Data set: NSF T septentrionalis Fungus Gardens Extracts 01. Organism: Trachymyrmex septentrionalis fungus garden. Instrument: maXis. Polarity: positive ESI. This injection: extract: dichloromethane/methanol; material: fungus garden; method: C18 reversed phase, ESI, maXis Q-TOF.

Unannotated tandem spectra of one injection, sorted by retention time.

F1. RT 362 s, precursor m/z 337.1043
<m_z>197.0610 204.1117 215.1029 222.1253 223.9373 256.2620 262.2185 266.1431 302.2534 337.1018</m_z>
<rel>10 8 12 11 10 15 11 10 9 100</rel>

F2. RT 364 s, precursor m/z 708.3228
<m_z>184.0718 337.1017 338.1074 391.0549 397.2588 588.2697 589.2890 648.3064 649.3030 708.3190</m_z>
<rel>48 25 27 16 16 24 16 64 29 100</rel>

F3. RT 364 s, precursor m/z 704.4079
<m_z>177.1014 184.0738 266.1897 326.2081 337.1042 361.1785 389.0455 588.2746 610.2737 648.2970</m_z>
<rel>16 100 45 24 52 17 18 20 19 35</rel>

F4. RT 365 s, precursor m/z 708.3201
<m_z>184.0738 266.1895 337.1077 397.2574 588.2659 645.6917 648.3120 649.2948 650.2972 708.3157</m_z>
<rel>63 25 16 17 15 13 14 19 18 100</rel>

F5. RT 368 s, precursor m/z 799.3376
<m_z>184.0806 297.1848 381.1281 483.3014 592.5687 615.3882 621.2037 633.3109 739.3141 740.3195</m_z>
<rel>31 25 38 23 31 34 26 29 100 40</rel>

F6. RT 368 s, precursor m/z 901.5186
<m_z>184.0712 249.2143 325.2715 380.1761 401.0557 577.5188 693.0366 704.9470 758.6168 840.4095</m_z>
<rel>21 19 100 20 20 27 20 27 22 20</rel>

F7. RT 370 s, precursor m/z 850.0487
<m_z>184.0730 299.2644 348.8697 496.2249 697.8636 702.9675 808.0059 808.4009 808.9935 809.0331</m_z>
<rel>39 12 13 14 12 14 100 16 15 15</rel>

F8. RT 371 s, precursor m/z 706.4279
<m_z>184.0724 184.1193 185.0755 266.1888 382.2799 431.0137 447.2628 474.2746 479.0676 648.3081</m_z>
<rel>100 16 18 26 14 15 14 16 15 14</rel>

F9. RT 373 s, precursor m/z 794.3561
<m_z>184.0705 243.1056 295.1740 372.8515 571.7606 613.1466 674.3203 734.3372 736.3422 794.3580</m_z>
<rel>9 9 9 9 9 9 14 35 15 100</rel>

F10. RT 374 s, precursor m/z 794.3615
<m_z>199.1335 361.1400 412.2431 494.2499 614.2846 674.3480 675.3214 734.3353 735.3540 794.3579</m_z>
<rel>7 7 8 13 12 15 16 69 11 100</rel>

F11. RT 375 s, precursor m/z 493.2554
<m_z>186.1553 211.0585 220.1038 245.1116 257.0662 278.9427 316.8886 375.2593 380.1781 493.2563</m_z>
<rel>8 9 9 9 10 8 9 9 9 100</rel>

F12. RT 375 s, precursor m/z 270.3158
<m_z>176.0803 193.0475 206.9246 225.1225 270.3178</m_z>
<rel>7 10 4 10 100</rel>
